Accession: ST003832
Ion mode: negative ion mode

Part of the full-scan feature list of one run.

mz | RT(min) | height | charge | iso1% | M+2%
89.025 | 6.02 | 3.6e6 | - | - | -
209.031 | 6.02 | 2.1e6 | - | - | -
144.007 | 6.02 | 7.3e5 | - | - | -
355.053 | 6.14 | 5.0e6 | 1 | 13 | -
71.014 | 6.19 | 7.9e5 | - | - | -
89.025 | 6.22 | 3.5e6 | - | - | -
130.088 | 6.22 | 9.2e5 | - | - | -
103.004 | 6.24 | 7.0e5 | - | - | -
101.025 | 6.34 | 9.5e5 | - | - | -
363.039 | 6.44 | 4.0e6 | 1 | 12 | -
89.025 | 6.44 | 3.9e6 | - | - | -
99.009 | 6.44 | 3.1e6 | - | - | -
335.044 | 6.44 | 2.4e6 | - | - | -
381.049 | 6.44 | 1.1e6 | 1 | 10 | -
75.009 | 6.44 | 1.0e6 | - | - | -
362.042 | 6.44 | 9.0e5 | - | - | -
334.047 | 6.44 | 6.4e5 | - | - | -
89.025 | 6.52 | 3.3e6 | - | - | -
99.009 | 6.52 | 2.6e6 | - | - | -
112.988 | 6.52 | 1.2e6 | - | - | -
101.025 | 6.54 | 8.7e5 | - | - | -
87.009 | 6.54 | 8.7e5 | - | - | -
71.014 | 6.54 | 6.0e5 | - | - | -
85.030 | 6.64 | 8.5e5 | - | - | -
130.088 | 6.67 | 5.9e5 | - | - | -
101.025 | 6.75 | 8.3e5 | - | - | -
130.088 | 6.75 | 8.0e5 | - | - | -
112.988 | 6.77 | 9.4e5 | - | - | -
307.048 | 6.85 | 5.9e5 | - | - | -
130.088 | 6.95 | 8.6e5 | - | - | -
254.016 | 6.97 | 1.0e6 | 1 | 7 | 3
391.070 | 6.97 | 7.9e5 | - | - | -
101.025 | 6.97 | 7.2e5 | - | - | -
116.072 | 7.00 | 9.7e5 | - | - | -
122.086 | 7.05 | 1.2e6 | - | - | -
163.025 | 7.12 | 1.4e7 | 1 | 6 | 1
120.070 | 7.12 | 8.4e5 | - | - | -
114.056 | 7.15 | 3.6e6 | 1 | 6 | -
437.075 | 7.19 | 1.3e6 | 1 | 16 | 4
455.086 | 7.20 | 6.2e6 | 1 | 17 | 4
377.054 | 7.20 | 2.6e6 | 1 | 14 | 4
128.036 | 7.20 | 2.5e6 | 1 | 6 | -
146.046 | 7.20 | 1.8e6 | 1 | 6 | -
454.089 | 7.20 | 1.3e6 | - | - | -
454.102 | 7.20 | 8.4e5 | 1 | 15 | -
376.058 | 7.20 | 7.0e5 | - | - | -
187.025 | 7.22 | 7.5e6 | 1 | 7 | 1
172.026 | 7.22 | 1.4e6 | 1 | 7 | -
154.999 | 7.22 | 1.1e6 | 1 | 6 | -
274.057 | 7.22 | 8.5e5 | 1 | 13 | -
119.035 | 7.22 | 6.3e5 | - | - | -
203.020 | 7.22 | 6.2e5 | 1 | 9 | -
395.065 | 7.24 | 9.0e5 | 1 | 14 | 3
303.048 | 7.24 | 8.0e5 | 1 | 11 | -
157.026 | 7.25 | 9.3e6 | 1 | 6 | 2
113.036 | 7.25 | 3.9e6 | 1 | 5 | -
349.053 | 7.25 | 3.2e6 | 1 | 13 | -
175.025 | 7.25 | 2.7e6 | - | - | -
75.009 | 7.25 | 9.5e5 | - | - | -
112.988 | 7.30 | 7.9e5 | - | - | -
394.081 | 7.32 | 1.0e6 | 1 | 17 | -
152.996 | 7.32 | 7.5e5 | - | - | -
115.004 | 7.35 | 4.4e6 | 1 | 5 | -
85.030 | 7.35 | 7.8e5 | - | - | -
423.060 | 7.37 | 4.9e6 | 1 | 15 | -
391.033 | 7.37 | 1.6e6 | - | - | -
422.063 | 7.37 | 1.2e6 | - | - | -
174.041 | 7.37 | 9.0e5 | 1 | 8 | -
112.988 | 7.37 | 7.5e5 | - | - | -
192.023 | 7.40 | 1.1e6 | - | - | -
190.094 | 7.42 | 2.0e6 | - | - | -
383.048 | 7.42 | 1.7e6 | - | - | -
180.067 | 7.42 | 1.6e6 | 1 | 8 | -
191.020 | 7.45 | 1.6e7 | - | - | -
129.020 | 7.45 | 1.0e7 | - | - | -
461.075 | 7.49 | 1.2e6 | 1 | 18 | -
261.062 | 7.54 | 8.7e6 | 1 | 11 | 2
105.019 | 7.55 | 6.6e6 | - | - | -
88.004 | 7.55 | 6.3e5 | - | - | -
171.030 | 7.57 | 1.4e6 | 1 | 8 | -
87.009 | 7.57 | 1.2e6 | - | - | -
99.009 | 7.60 | 1.8e6 | - | - | -
217.036 | 7.60 | 8.6e5 | - | - | -
112.988 | 7.60 | 7.4e5 | - | - | -
476.086 | 7.62 | 8.0e5 | 1 | 19 | -
219.032 | 7.62 | 2.7e6 | 1 | 7 | 4
305.033 | 7.62 | 9.8e5 | 1 | 12 | -
375.075 | 7.62 | 8.2e5 | - | - | -
218.036 | 7.62 | 5.9e5 | - | - | -
320.044 | 7.64 | 8.0e5 | - | - | -
88.004 | 7.65 | 7.6e5 | - | - | -
112.988 | 7.67 | 5.9e5 | - | - | -
206.031 | 7.72 | 5.2e6 | - | - | -
117.019 | 7.72 | 7.4e5 | 1 | 5 | -
145.015 | 7.75 | 1.3e7 | - | - | -
89.025 | 7.75 | 1.2e6 | - | - | -
440.086 | 7.75 | 1.1e6 | - | - | -
406.044 | 7.75 | 8.6e5 | - | - | -
87.009 | 7.77 | 1.3e6 | 1 | 4 | -
112.988 | 7.77 | 6.1e5 | - | - | -
405.049 | 7.80 | 7.2e5 | - | - | -
94.981 | 7.82 | 1.8e6 | - | - | -
130.015 | 7.85 | 1.1e6 | 1 | 7 | -
323.063 | 7.85 | 8.9e5 | 1 | 13 | -
469.101 | 7.90 | 1.2e6 | 1 | 17 | -
409.044 | 7.90 | 9.2e5 | - | - | -
94.981 | 7.95 | 2.0e6 | - | - | -
174.013 | 7.98 | 6.5e6 | - | - | -
99.009 | 7.98 | 2.0e6 | - | - | -
87.009 | 7.98 | 1.5e6 | - | - | -
103.004 | 7.98 | 1.5e6 | - | - | -
130.015 | 7.98 | 1.3e6 | - | - | -
337.042 | 7.98 | 1.0e6 | - | - | -
401.058 | 8.00 | 7.8e5 | - | - | -
71.014 | 8.00 | 8.3e5 | - | - | -
373.023 | 8.03 | 7.0e5 | - | - | -
261.026 | 8.05 | 8.4e5 | 1 | 15 | -
369.008 | 8.07 | 6.3e5 | 1 | 18 | -
85.030 | 8.08 | 8.7e5 | - | - | -
344.032 | 8.08 | 7.6e5 | - | - | -
128.983 | 8.08 | 6.8e5 | - | - | -
345.028 | 8.09 | 2.9e6 | - | - | -
363.038 | 8.09 | 1.6e6 | 1 | 12 | -
381.049 | 8.09 | 1.1e6 | 1 | 13 | -
173.009 | 8.10 | 1.4e8 | 1 | 7 | 1
142.999 | 8.10 | 9.5e6 | - | - | -
124.988 | 8.10 | 1.9e6 | - | - | -
166.055 | 8.12 | 6.1e5 | - | - | -
335.043 | 8.14 | 7.0e6 | 1 | 11 | -
317.033 | 8.14 | 3.9e6 | 1 | 11 | 2
355.053 | 8.14 | 2.4e6 | - | - | -
334.047 | 8.14 | 1.7e6 | - | - | -
353.054 | 8.14 | 1.5e6 | 1 | 13 | -
316.037 | 8.14 | 8.7e5 | - | - | -
103.004 | 8.15 | 7.1e6 | - | - | -
306.052 | 8.15 | 4.3e6 | - | - | -
249.043 | 8.15 | 1.1e6 | 1 | 6 | -
75.009 | 8.17 | 1.1e6 | - | - | -
173.002 | 8.17 | 8.5e5 | - | - | -
128.983 | 8.17 | 7.2e5 | - | - | -
307.048 | 8.20 | 1.7e7 | 1 | 9 | -
195.051 | 8.20 | 1.0e6 | - | - | -
71.014 | 8.20 | 1.0e6 | - | - | -
117.019 | 8.22 | 2.7e6 | - | - | -
201.052 | 8.22 | 7.7e5 | - | - | -
309.064 | 8.25 | 1.6e6 | 1 | 11 | -
341.019 | 8.25 | 9.2e5 | 1 | 19 | -
101.005 | 8.25 | 7.6e5 | - | - | -
103.004 | 8.27 | 1.4e7 | 1 | 3 | -
154.999 | 8.27 | 2.1e6 | - | - | -
211.002 | 8.27 | 9.9e5 | - | - | -
459.045 | 8.29 | 9.3e5 | - | - | -
135.030 | 8.30 | 1.3e9 | 1 | 5 | 1
279.053 | 8.30 | 2.8e8 | 1 | 9 | 2
278.057 | 8.30 | 7.0e7 | - | - | -
163.025 | 8.30 | 6.8e7 | 1 | 6 | 2
313.024 | 8.30 | 1.5e7 | - | - | -
165.041 | 8.30 | 8.5e6 | 1 | 5 | -
245.043 | 8.30 | 6.1e6 | 1 | 6 | 4
71.014 | 8.30 | 1.6e6 | - | - | -
116.983 | 8.30 | 9.0e5 | - | - | -
321.045 | 8.30 | 6.9e5 | - | - | -
75.009 | 8.32 | 1.0e7 | - | - | -
299.062 | 8.32 | 1.7e6 | - | - | -
432.053 | 8.32 | 8.6e5 | - | - | -
391.001 | 8.32 | 8.4e5 | - | - | -
137.034 | 8.35 | 1.4e7 | 1 | 4 | -
135.071 | 8.35 | 5.9e6 | - | - | -
89.025 | 8.35 | 4.5e6 | - | - | -
279.041 | 8.35 | 2.3e6 | - | - | -
135.013 | 8.35 | 1.8e6 | - | - | -
293.049 | 8.35 | 1.8e6 | 1 | 14 | -
135.045 | 8.35 | 1.5e6 | - | - | -
431.051 | 8.37 | 5.0e6 | - | - | -
295.013 | 8.37 | 4.4e6 | - | - | -
279.037 | 8.37 | 1.7e6 | 1 | 5 | -
271.067 | 8.37 | 1.1e7 | 1 | 9 | 4
135.024 | 8.37 | 9.5e6 | - | - | -
327.058 | 8.37 | 3.5e6 | - | - | -
135.022 | 8.37 | 2.1e6 | - | - | -
99.009 | 8.37 | 1.7e6 | - | - | -
135.048 | 8.37 | 1.2e6 | - | - | -
314.027 | 8.37 | 1.1e6 | - | - | -
279.074 | 8.37 | 7.7e5 | - | - | -
279.066 | 8.39 | 1.1e6 | - | - | -
135.036 | 8.40 | 6.7e6 | - | - | -
135.020 | 8.40 | 1.4e6 | - | - | -
146.018 | 8.44 | 2.8e7 | 1 | 11 | -
281.052 | 8.44 | 2.3e7 | 1 | 12 | 3
309.047 | 8.44 | 4.0e6 | - | - | -
87.009 | 8.44 | 3.3e6 | - | - | -
275.041 | 8.44 | 7.7e5 | - | - | -
315.057 | 8.44 | 7.6e5 | 1 | 6 | -
158.994 | 8.44 | 6.4e5 | - | - | -
96.970 | 8.47 | 6.0e6 | - | - | -
145.008 | 8.47 | 3.2e6 | - | - | -
145.062 | 8.49 | 2.7e6 | - | - | -
145.008 | 8.52 | 6.1e6 | - | - | -
87.009 | 8.52 | 5.1e6 | - | - | -
144.968 | 8.52 | 4.0e6 | - | - | -
